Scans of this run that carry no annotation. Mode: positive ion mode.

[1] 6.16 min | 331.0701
67.0564 22
68.0516 9
77.0148 9
79.0534 19
98.9833 65
160.0413 73
239.0179 33
331.0689 100

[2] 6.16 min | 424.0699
70.0700 16
86.0938 27
125.0685 43
128.0621 32
144.8622 57
166.0720 37
199.0500 13
199.0568 85
201.0665 41
212.1398 100
247.9137 30
278.0359 48
293.9350 33
352.0512 72
388.2093 19
406.2118 58

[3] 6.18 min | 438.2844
86.0970 47
149.0196 2
160.1323 100
201.0401 6
279.0902 24
402.1474 3

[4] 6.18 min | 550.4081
86.0968 26
149.0279 9
160.1348 100
221.0809 11
290.2027 4

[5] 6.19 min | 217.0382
56.9664 45
69.0512 5
69.0739 32
71.9511 30
72.0836 14
72.9447 9
84.9597 100
111.0488 11
111.1209 17
130.0669 12
130.9957 12
143.0386 26

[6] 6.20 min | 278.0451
55.9361 28
69.9531 11
72.9388 23
86.9550 19
87.9631 20
89.9403 18
102.9470 8
102.9544 9
114.9487 22
115.9565 100
145.9647 56
145.9766 14
147.9383 9
159.0101 24
163.9641 13
163.9786 48
176.0126 7
206.1060 7

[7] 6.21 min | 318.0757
55.9363 46
56.9426 13
72.9368 42
89.9406 22
114.9473 12
124.9676 14
142.9791 60
148.9606 12
158.0048 79
159.0154 28
176.0120 77
204.0077 21
225.0241 43
226.0655 100
254.0552 20
262.0724 12
262.0922 20
272.0764 35

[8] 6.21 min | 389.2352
73.0484 10
74.0472 38
86.0950 72
143.1159 33
171.1091 22
207.0317 48
225.1575 25
251.9627 75
266.9924 55
284.1877 28
301.0876 29
356.0775 100
372.0925 43

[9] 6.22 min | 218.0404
56.0583 10
56.9675 51
62.9832 16
69.0723 31
70.0701 16
71.9526 17
84.0810 29
103.0122 16
124.9840 13
124.9973 21
128.1049 18
129.0246 15
131.0087 54
141.0296 33
153.0218 49
156.1024 20
159.0385 51
200.1261 100

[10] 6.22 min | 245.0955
55.9396 5
56.0524 3
56.9436 9
56.9504 4
58.0663 2
69.0338 1
69.0728 32
70.0683 3
71.9308 4
72.9394 17
86.0991 100
89.9407 9
130.9732 3
132.0972 5
134.8952 13
152.8988 9
158.9634 7

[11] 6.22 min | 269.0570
69.0737 6
72.9389 100
77.0391 2
80.9929 2
88.9955 5
91.0552 7
97.9734 7
105.0138 15
107.0123 18
113.9631 68
131.0620 14
135.0253 26
136.9387 9
137.0171 20
137.0312 3
177.0468 10
200.0399 21
251.1216 16

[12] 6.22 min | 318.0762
55.9373 23
72.9370 38
89.9420 28
100.9341 22
115.9583 13
124.9645 20
139.9939 21
142.9789 40
158.0004 100
170.9782 27
171.9840 18
176.0144 48
185.9911 16
204.0094 20
225.0197 18
226.0517 22
226.0667 43
262.0886 19

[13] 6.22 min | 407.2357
69.0731 6
86.0989 10
96.0467 18
149.0752 5
164.1050 34
193.0697 6
196.1359 11
200.0607 10
210.1128 22
212.1244 26
230.1396 38
238.9612 4
245.1841 24
323.1956 100
323.2267 13
353.2004 46
371.2219 15
389.2288 28

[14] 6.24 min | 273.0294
55.9374 60
56.9447 31
71.9304 16
72.9412 22
89.9397 14
100.9323 50
100.9506 25
102.9492 27
105.9372 41
117.9584 21
119.9547 15
128.9523 100
153.0235 20
158.9649 45
170.9803 22
175.9378 15
185.9998 55
204.0183 16

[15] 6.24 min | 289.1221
55.0590 9
57.0585 11
60.9887 12
72.0833 44
86.0990 18
101.0215 13
127.0367 12
129.0119 22
129.0517 8
129.1008 52
130.1003 35
139.0355 27
148.0461 9
156.9784 9
157.0482 100
175.0460 24
175.0560 36
185.0338 10

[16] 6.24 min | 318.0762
55.9367 44
56.9444 17
71.9287 17
72.9376 37
100.9316 20
110.9534 20
124.9692 34
139.9884 20
142.9794 61
156.9554 23
157.9999 96
170.9738 19
176.0138 80
204.0067 27
225.0200 38
226.0663 100
262.0884 21
272.0696 28

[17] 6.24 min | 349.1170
56.9666 30
84.9611 51
125.0261 21
143.0402 48
153.0220 37
157.0454 23
171.0359 100
175.0516 32
189.0483 6
211.1050 19
217.0382 53
229.1058 23
257.0961 26
257.1150 36
275.1107 42
289.1349 7
303.1077 37
303.1198 19

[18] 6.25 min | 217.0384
55.0581 22
55.9384 10
56.9664 47
56.9746 6
60.9877 13
72.9393 33
84.9622 100
105.0048 9
109.0149 9
111.0415 9
112.9486 18
125.0355 19
143.0377 31
144.0854 20
155.0744 32
171.0879 28
173.0799 11
182.0865 17

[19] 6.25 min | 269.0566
55.9426 8
56.9466 6
56.9669 5
70.9594 10
72.9390 100
80.9510 8
91.0535 10
98.9777 6
107.0107 22
113.9643 74
121.0702 6
131.0618 14
135.0280 10
136.9337 5
137.0161 14
137.0250 14
223.0881 15
251.1238 13

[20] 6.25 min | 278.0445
55.9372 27
72.9375 73
73.9482 18
86.9522 17
87.9620 12
89.9404 14
100.9337 20
114.9479 35
115.9570 94
132.9584 12
145.9672 41
159.0114 80
163.9759 100
188.1026 14
202.0292 26
206.1024 26
216.0868 31
232.0397 24

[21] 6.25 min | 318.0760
55.9371 61
56.9463 16
71.9300 29
72.9379 71
74.9550 17
89.9410 35
100.9370 24
109.9822 25
124.9741 18
142.9795 93
144.0864 19
146.9283 23
156.9555 53
158.0012 100
176.0124 46
204.0114 23
225.0178 24
226.0706 66

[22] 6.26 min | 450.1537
154.9781 8
156.9591 17
158.0018 62
176.0196 38
204.0023 10
225.0104 10
225.0229 15
226.0658 72
227.0405 100
256.0736 16
262.0862 91
272.0576 17
272.0716 89
274.0907 28
290.0794 46
290.0883 35
310.0797 18
318.0816 46

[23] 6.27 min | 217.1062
54.9899 9
55.0562 14
55.9342 4
55.9394 5
56.9666 34
57.0351 2
71.9544 2
72.9370 2
79.0563 6
84.9607 100
89.9345 7
89.9403 13
111.9788 5
141.0715 3
143.0408 11
153.0270 6
155.0663 9
217.1052 28

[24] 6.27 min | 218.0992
56.9692 47
62.9843 11
69.0722 18
84.0825 18
110.9768 8
111.0459 11
115.0135 9
124.9929 15
129.0138 12
129.0319 12
129.0398 9
131.0092 58
141.0269 16
152.1049 17
153.0209 23
159.0408 44
182.1206 11
200.1251 100

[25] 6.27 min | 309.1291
103.0179 11
108.0818 15
129.0117 10
131.0022 87
139.0315 19
141.0285 14
149.0157 9
157.0443 47
159.0390 92
175.0564 23
176.9886 25
177.0490 100
195.0593 19
217.0826 15
261.1303 9
263.0917 23
263.1197 45
289.1072 9

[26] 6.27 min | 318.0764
55.9372 40
71.9300 14
72.9375 17
73.9426 12
89.9423 20
101.9457 16
110.9548 21
128.9654 17
128.9973 12
142.9763 58
144.0805 21
158.0012 85
171.9843 14
176.0118 100
185.9997 17
204.0066 27
225.0161 19
226.0681 81

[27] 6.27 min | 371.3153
73.0479 31
111.0407 3
129.0540 7
133.0156 6
147.0641 4
149.0461 4
178.9657 5
206.9924 7
207.0163 4
222.9350 8
248.9727 3
248.9886 12
250.9663 59
265.0250 15
267.0003 100
281.0535 18
285.0208 9
355.0711 31

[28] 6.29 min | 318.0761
55.9370 66
72.9354 21
89.9400 19
124.9701 33
128.9607 40
142.9741 42
154.9780 46
156.0832 18
156.9634 46
158.0015 100
161.9207 38
176.0141 64
185.9987 20
188.1137 20
203.9881 21
204.0127 42
225.0166 56
226.0669 97

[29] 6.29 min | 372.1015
73.0479 42
74.0471 13
208.0327 8
248.9960 18
249.9981 29
250.9724 39
251.9585 15
251.9734 67
265.0256 10
266.0245 21
266.9991 46
267.9990 100
281.0624 26
281.9486 10
282.0448 43
326.1335 49
356.0557 11
356.0758 83

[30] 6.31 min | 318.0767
55.9369 45
72.9389 62
126.9458 23
128.0590 34
142.9788 78
144.0833 75
158.0003 100
167.0764 13
168.0800 29
176.0087 59
176.0252 27
188.1102 14
200.9839 64
204.0072 57
225.0272 68
226.0648 75
228.0508 23
254.0618 16

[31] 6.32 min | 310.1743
130.9965 2
134.0597 7
136.9288 10
154.0841 5
197.0837 35
264.1648 14
310.1713 100

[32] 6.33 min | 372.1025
73.0487 31
74.0471 7
179.9550 10
208.0351 14
208.0982 6
223.9298 7
249.9834 28
250.9720 9
251.9687 42
267.0038 43
267.9999 100
269.9711 8
282.0534 20
282.1559 7
326.1297 24
355.1145 15
356.0612 13
356.0817 30

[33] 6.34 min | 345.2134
55.0548 18
72.0826 100
86.0952 26
87.0583 30
132.1044 18
141.0991 60
166.0882 81
169.0988 66
180.0667 17
184.8724 17
187.1092 32
212.0952 44
214.1220 23
229.1090 14
229.1272 36
246.1431 57
282.1768 24
328.0811 23

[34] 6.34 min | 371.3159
73.0484 33
129.0513 5
133.0123 6
147.0634 5
178.0904 6
178.9671 8
205.0152 6
207.0318 5
222.9364 12
248.9853 19
250.9680 48
265.0151 9
265.0274 7
266.9969 100
268.9819 7
281.0494 13
285.0052 4
355.0701 30

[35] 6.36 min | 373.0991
73.0478 19
74.0510 7
147.0573 7
178.9653 7
180.9583 7
250.9720 21
252.9674 50
267.0020 55
267.0192 15
268.0061 24
268.9717 9
268.9982 100
281.0476 16
283.0571 11
355.0652 7
357.0629 21

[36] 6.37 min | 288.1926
55.0572 12
57.0614 2
72.0828 82
86.0975 16
129.1025 100
132.1038 8
149.9793 1
156.8926 1
157.0965 12

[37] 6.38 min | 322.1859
84.9610 7
107.0478 11
123.0416 23
160.1316 20
162.0886 13
163.0925 34
163.0999 10
164.1053 7
173.0797 7
180.1045 7
208.0940 30
209.0945 34
212.1280 8
230.1419 12
238.1456 41
286.1624 100
304.1572 9
304.1823 14

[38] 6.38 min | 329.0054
68.0523 9
70.0686 9
80.9746 13
80.9782 14
84.9681 6
86.0997 13
98.9834 100
131.0093 4
174.9908 32

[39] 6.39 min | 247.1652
55.0582 26
56.0537 28
57.0376 4
72.0829 100
74.0622 56
84.0460 6
84.9621 3
101.0746 6
110.0926 9
128.1061 13
128.1114 7
130.0606 3
139.0291 5
146.1189 75
157.0466 11
173.1235 49
201.0140 4
229.0989 10

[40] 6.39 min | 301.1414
69.0715 5
70.0659 7
70.0760 1
71.0755 3
85.0877 3
85.0937 1
88.0747 10
91.0562 1
100.0771 2
111.9863 2
131.0038 2
136.1113 6
138.1274 3
138.1324 5
140.9166 3
153.9995 8
156.1373 100
301.1454 26

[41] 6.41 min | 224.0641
71.9543 3
77.0428 3
96.9345 11
116.9650 4
120.0030 4
133.0111 7
150.0254 6
161.9549 7
163.9707 16
165.9835 16
176.9763 11
190.0226 8
190.9948 6
191.0102 5
191.9998 92
192.9980 6
208.0328 100
208.0531 2

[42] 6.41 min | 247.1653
55.0573 17
56.0517 26
57.0370 7
58.0667 4
72.0824 100
74.0608 52
84.0480 5
84.0826 2
110.0969 3
127.1247 3
128.1074 16
146.1166 70
155.1186 6
157.0394 3
173.1285 43
229.1028 4
230.1003 5
247.1690 7

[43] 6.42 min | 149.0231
55.9372 32
56.9661 24
57.9413 5
65.0376 23
65.0410 60
65.0487 17
71.9313 51
72.9384 100
77.0392 28
89.9357 47
93.0308 21
149.0206 56

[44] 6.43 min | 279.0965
57.0736 2
65.0412 4
93.0348 5
121.0273 14
146.9773 3
149.0232 100
154.0736 2
171.0359 1
173.0499 2
183.0402 1
201.0473 15
279.0952 23

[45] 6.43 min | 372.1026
73.0480 40
74.0496 10
116.0673 12
129.0990 7
157.1057 7
178.9618 7
186.0929 8
222.9388 10
223.9389 8
248.9850 13
250.9670 15
251.9732 26
266.0158 16
266.9987 66
268.0012 100
282.0511 22
355.0977 7
356.0717 61

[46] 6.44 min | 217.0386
55.0604 9
56.9669 32
69.0355 6
69.0689 10
71.9549 17
84.9600 100
87.0063 11
97.0667 8
128.0549 18
143.0344 14
153.0208 5
155.0886 10
175.1150 10

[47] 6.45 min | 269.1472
55.9399 5
72.9400 64
80.9465 12
95.0859 7
107.0091 10
107.0164 7
113.9632 100
118.9190 11
119.0091 15
130.9976 12
135.0246 12
137.0172 55
159.0139 13
168.0973 78
177.0072 22
225.1238 5
225.1310 25
269.1512 80

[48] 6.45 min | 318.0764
55.9330 15
56.9429 14
72.0819 25
74.9542 19
89.9418 14
100.9294 27
101.9410 33
128.0373 16
142.9780 41
144.0836 22
158.0027 100
176.0107 38
225.0180 24
226.0712 46
227.1417 16
228.1638 16
262.0815 18
262.1055 23

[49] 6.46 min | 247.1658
55.0579 28
56.0527 27
57.0391 10
57.0590 4
58.0669 7
72.0833 100
74.0620 70
84.0464 7
128.1113 10
130.0625 4
146.1166 61
155.1174 5
157.0420 11
159.0886 13
173.1299 57
183.1070 4
201.0077 10
247.1675 21

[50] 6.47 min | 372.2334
72.0786 12
73.0466 34
74.0455 9
133.0103 10
156.1413 7
249.9902 11
250.9622 23
251.9670 55
266.0202 9
266.9926 87
267.9998 100
269.9937 20
282.0467 25
282.0621 7
286.0019 9
344.1659 8
356.0548 10
356.0725 52

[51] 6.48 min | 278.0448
55.9410 6
69.0343 7
71.9304 4
72.9367 63
100.9379 34
113.9677 18
114.9491 9
115.9560 100
132.9517 15
141.0024 55
145.9700 10
158.9996 16
159.0121 48
170.9623 11
188.0821 6
218.0285 44
218.0723 25
232.0384 35

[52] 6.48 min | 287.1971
55.9341 2
56.0558 7
71.0749 11
84.9363 3
86.0984 11
110.0958 17
110.1016 9
128.1086 100
131.0013 3
143.0774 7
144.0798 41
144.0964 21
158.0925 7
171.0927 6
199.0129 13
200.0625 17
201.1039 8

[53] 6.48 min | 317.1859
72.9387 6
112.1169 4
112.9898 4
121.0775 12
135.0541 5
135.0921 30
136.1000 3
156.8930 3
157.0721 4
158.1182 5
165.1030 14
199.0667 6
226.1260 6
227.1563 40
231.0914 6
245.0663 4
299.1889 5
317.1906 100

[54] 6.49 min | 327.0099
98.9842 62
115.0512 11
130.0685 20
132.0825 12
142.0571 12
143.0750 70
152.0609 64
158.0946 100
167.0790 27
168.0574 27
168.0848 9
169.0899 14
170.0600 27
196.0764 10
213.0148 10
215.0304 31
251.0489 25
309.1220 24

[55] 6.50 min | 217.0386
55.0568 10
56.9676 47
57.0739 20
65.0391 14
71.9579 3
72.9405 3
83.0518 16
84.9609 100
91.0581 3
111.0443 7
115.0558 11
125.0221 23
128.0628 16
129.0613 8
137.0575 12
155.0675 17
173.0807 14

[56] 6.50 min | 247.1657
55.0589 25
56.0521 28
57.0356 22
72.0827 100
74.0618 60
110.0976 15
144.0768 11
146.1176 67
155.1185 40
158.1023 14
162.0599 9
167.0773 7
173.1308 62
175.0488 7
187.0915 10
200.1120 8
201.0088 13
247.1690 12

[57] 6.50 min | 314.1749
55.9367 11
70.0677 30
144.1024 57
154.0657 36
166.0564 19
168.0777 47
169.0917 9
194.0993 20
210.0960 21
212.1054 42
224.1114 22
226.1240 33
234.1316 44
296.1235 50
296.1654 100

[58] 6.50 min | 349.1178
84.9629 8
91.0588 22
125.0354 9
143.0306 5
143.0377 15
143.0448 5
153.0165 21
171.0250 22
171.0398 22
175.0561 17
201.8644 27
211.1016 24
217.0407 31
229.1144 25
257.1107 100

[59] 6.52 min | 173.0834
55.9354 15
56.9684 4
57.0745 7
60.9888 9
67.9367 12
70.0529 7
72.9366 9
76.0236 5
84.9577 11
90.9046 100
96.9606 4
103.0319 4
128.9547 17
131.9279 12
173.0853 29

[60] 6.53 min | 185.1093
57.9365 20
84.0826 18
84.9633 59
91.0595 37
98.9656 32
115.0533 58
128.0484 14
128.0625 22
139.0551 23
140.0483 30
142.0680 76
143.0752 31
144.0796 42
156.0797 64
168.0802 25
169.0731 100
170.0777 17
170.0915 25

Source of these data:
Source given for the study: vinegar
MS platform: Agilent 5977B,  TripleTOF5600
Material: commercial vinegar
Dataset: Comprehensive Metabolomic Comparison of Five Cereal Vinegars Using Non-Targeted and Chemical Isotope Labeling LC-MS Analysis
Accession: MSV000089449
